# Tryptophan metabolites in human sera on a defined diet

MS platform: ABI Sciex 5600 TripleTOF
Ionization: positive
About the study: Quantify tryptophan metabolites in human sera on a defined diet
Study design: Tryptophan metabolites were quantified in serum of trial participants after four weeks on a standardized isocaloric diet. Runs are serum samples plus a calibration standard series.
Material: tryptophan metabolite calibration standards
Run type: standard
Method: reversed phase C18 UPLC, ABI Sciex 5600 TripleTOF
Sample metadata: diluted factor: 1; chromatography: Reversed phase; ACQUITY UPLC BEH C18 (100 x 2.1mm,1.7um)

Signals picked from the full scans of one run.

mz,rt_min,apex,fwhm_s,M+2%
154.983,4.76,1.6e2,32,-
217.026,4.76,1.4e2,30,-
158.171,4.76,1.3e2,64,-
114.066,4.76,1.2e2,28,-
156.116,4.76,1.2e2,16,-
132.017,4.76,1.1e2,9,-
140.975,4.76,1.1e2,14,-
268.136,4.76,9.5e1,16,-
177.074,4.76,9.2e1,23,-
201.033,4.76,8.2e1,32,-
70.070,4.76,7.8e1,21,-
235.196,4.83,2.2e2,39,-
195.142,4.83,1.7e2,23,-
193.940,4.83,1.7e2,9,-
128.082,4.83,1.5e2,37,-
213.134,4.83,1.5e2,12,-
169.104,4.83,1.3e2,16,-
185.946,4.83,1.3e2,16,-
202.129,4.83,1.3e2,23,-
186.005,4.83,1.3e2,60,-
213.948,4.83,1.2e2,7,-
121.112,4.83,1.2e2,48,-
155.986,4.83,1.0e2,41,-
118.974,4.83,9.4e1,32,-
175.129,4.83,9.4e1,18,-
197.933,4.83,9.1e1,23,-
209.144,4.83,9.0e1,14,-
133.115,4.83,6.8e1,16,-
135.009,4.83,6.5e1,18,-
237.942,4.83,5.7e1,18,-
144.936,4.83,4.5e1,18,-
87.932,4.83,4.3e1,18,-
171.118,4.87,2.0e2,28,-
172.996,4.87,2.0e2,55,-
152.087,4.87,1.9e2,14,-
174.130,4.87,5.9e1,18,-
267.153,4.87,5.2e1,18,-
91.020,4.87,4.8e1,25,-
275.923,4.91,2.1e2,14,-
153.104,4.91,1.9e2,11,-
261.164,4.91,1.8e2,14,-
354.368,4.91,1.7e2,18,-
160.976,4.91,1.6e2,7,-
358.248,4.91,1.5e2,11,-
270.313,4.91,1.2e2,23,-
133.041,4.91,1.2e2,83,-
183.124,4.91,1.2e2,16,-
211.166,4.91,1.1e2,48,-
144.974,4.91,1.0e2,16,-
195.124,4.91,9.9e1,16,-
216.150,4.91,8.2e1,18,-
160.115,4.91,7.1e1,21,-
150.949,4.91,4.7e1,18,-
383.346,4.95,1.5e2,18,-
116.985,4.95,1.2e2,21,-
163.127,4.95,7.5e1,28,-
176.996,4.99,6.8e1,25,-
127.985,5.02,7.0e1,21,-
213.947,5.06,1.5e2,32,-
371.148,5.06,1.3e2,32,-
109.111,5.06,1.3e2,117,-
171.164,5.06,1.0e2,9,-
141.110,5.06,9.5e1,16,-
177.184,5.06,8.8e1,76,-
139.975,5.06,8.3e1,30,-
153.069,5.06,8.0e1,23,-
170.101,5.06,7.7e1,21,-
290.892,5.06,7.7e1,16,-
109.083,5.06,6.9e1,7,-
194.103,5.06,6.1e1,23,-
223.193,5.06,6.0e1,23,-
86.103,5.06,5.8e1,14,-
214.918,5.18,5.7e1,28,-
135.094,5.18,5.0e1,32,-
212.906,5.22,2.0e2,28,-
100.941,5.22,1.4e2,23,-
94.073,5.22,1.3e2,23,-
179.088,5.22,1.2e2,16,-
116.939,5.22,1.2e2,23,-
195.969,5.22,1.1e2,21,-
141.083,5.22,1.1e2,60,-
123.093,5.22,1.1e2,25,-
300.181,5.22,1.0e2,28,-
257.028,5.22,9.7e1,18,-
189.887,5.22,9.5e1,30,-
141.996,5.22,9.2e1,51,-
135.129,5.22,9.1e1,23,-
227.164,5.22,8.6e1,18,-
115.097,5.22,8.3e1,23,-
93.078,5.22,7.9e1,90,-
158.020,5.22,7.6e1,16,-
96.053,5.22,7.4e1,21,-
229.239,5.22,7.2e1,21,-
156.118,5.25,1.3e2,32,-
154.985,5.25,1.2e2,30,-
225.939,5.25,1.0e2,25,-
405.085,5.25,9.9e1,23,-
230.917,5.25,8.7e1,14,-
185.946,5.25,8.5e1,23,-
199.193,5.25,8.0e1,18,-
200.096,5.25,7.3e1,21,-
339.313,5.25,7.2e1,25,-
371.365,5.25,5.8e1,14,-
137.146,5.25,5.0e1,25,-
146.094,5.25,4.5e1,16,-
246.890,5.29,1.1e2,28,-
270.310,5.29,1.0e2,18,-
229.244,5.29,6.8e1,21,-
239.118,5.33,2.1e2,14,-
358.246,5.33,1.8e2,25,-
211.128,5.33,1.3e2,34,-
273.924,5.33,1.1e2,23,-
168.081,5.33,1.1e2,21,-
273.199,5.33,1.1e2,39,-
132.114,5.33,9.6e1,30,-
119.968,5.33,8.9e1,99,-
253.209,5.33,8.5e1,14,-
207.123,5.33,8.2e1,16,-
144.974,5.33,7.6e1,25,-
237.941,5.33,7.3e1,14,-
127.971,5.33,7.3e1,23,-
265.899,5.33,6.8e1,16,-
217.029,5.33,6.7e1,32,-
192.968,5.33,6.3e1,16,-
283.207,5.33,5.8e1,18,-
271.298,5.37,9.6e1,21,-
53.943,5.37,4.8e1,44,-
160.113,5.41,8.8e1,18,-
260.968,5.41,8.0e1,23,-
235.125,5.41,6.7e1,23,-
88.082,5.41,4.5e1,30,-
141.108,5.45,9.9e1,23,-
174.074,5.45,9.6e1,12,-
210.960,5.45,9.5e1,16,-
224.097,5.45,8.7e1,14,-
209.140,5.45,8.6e1,21,-
158.017,5.45,7.9e1,18,-
215.994,5.45,6.5e1,25,-
137.978,5.45,6.2e1,39,-
135.939,5.45,6.2e1,64,-
213.912,5.45,5.7e1,34,-
119.097,5.45,5.6e1,11,-
56.015,5.45,4.9e1,14,-
130.099,5.48,1.3e2,113,-
171.166,5.48,1.2e2,18,-
144.080,5.48,1.2e2,14,-
183.121,5.48,1.1e2,37,-
237.966,5.48,1.1e2,25,-
177.181,5.48,9.2e1,16,-
131.964,5.48,9.0e1,23,-
154.101,5.48,8.2e1,14,-
124.051,5.48,7.0e1,30,-
105.944,5.48,4.4e1,14,-
122.092,5.48,3.7e1,21,-
313.184,5.56,2.2e2,23,-
151.126,5.56,1.2e2,32,-
141.082,5.56,1.2e2,18,-
166.105,5.56,1.0e2,23,-
170.099,5.64,7.5e1,21,-
109.076,5.64,6.8e1,21,-
185.005,5.71,1.3e2,25,-
253.937,5.71,8.8e1,18,-
158.171,5.75,1.2e2,25,-
193.939,5.75,9.8e1,48,-
126.106,5.75,9.6e1,21,-
187.979,5.75,9.3e1,62,-
221.140,5.75,9.2e1,28,-
153.075,5.75,8.3e1,28,-
217.182,5.75,6.7e1,21,-
132.016,5.75,6.0e1,21,-
161.112,5.75,5.7e1,16,-
174.098,5.79,9.2e1,23,-
128.081,5.79,7.9e1,14,-
165.082,5.83,9.5e1,41,-
349.332,5.83,7.7e1,18,-
91.018,5.83,5.5e1,9,-
90.514,5.91,2.2e2,60,-
129.081,5.91,2.1e2,18,-
111.972,5.91,2.0e2,64,-
155.099,5.91,1.9e2,23,-
260.918,5.91,1.6e2,11,-
196.908,5.91,1.6e2,28,-
195.142,5.91,1.6e2,14,-
220.207,5.91,1.5e2,16,-
102.963,5.91,1.5e2,11,-
171.162,5.91,1.5e2,23,-
214.922,5.91,1.5e2,18,-
187.082,5.91,1.4e2,18,-
209.961,5.91,1.4e2,25,-
143.094,5.91,1.3e2,14,-
137.076,5.91,1.3e2,30,-
148.949,5.91,1.3e2,39,-
100.084,5.91,1.3e2,32,-
111.126,5.91,1.2e2,9,-
121.076,5.91,1.2e2,14,-
102.021,5.91,1.2e2,51,-
234.118,5.91,1.2e2,18,-
207.971,5.91,1.2e2,9,-
161.985,5.91,1.2e2,18,-
183.128,5.91,1.2e2,16,-
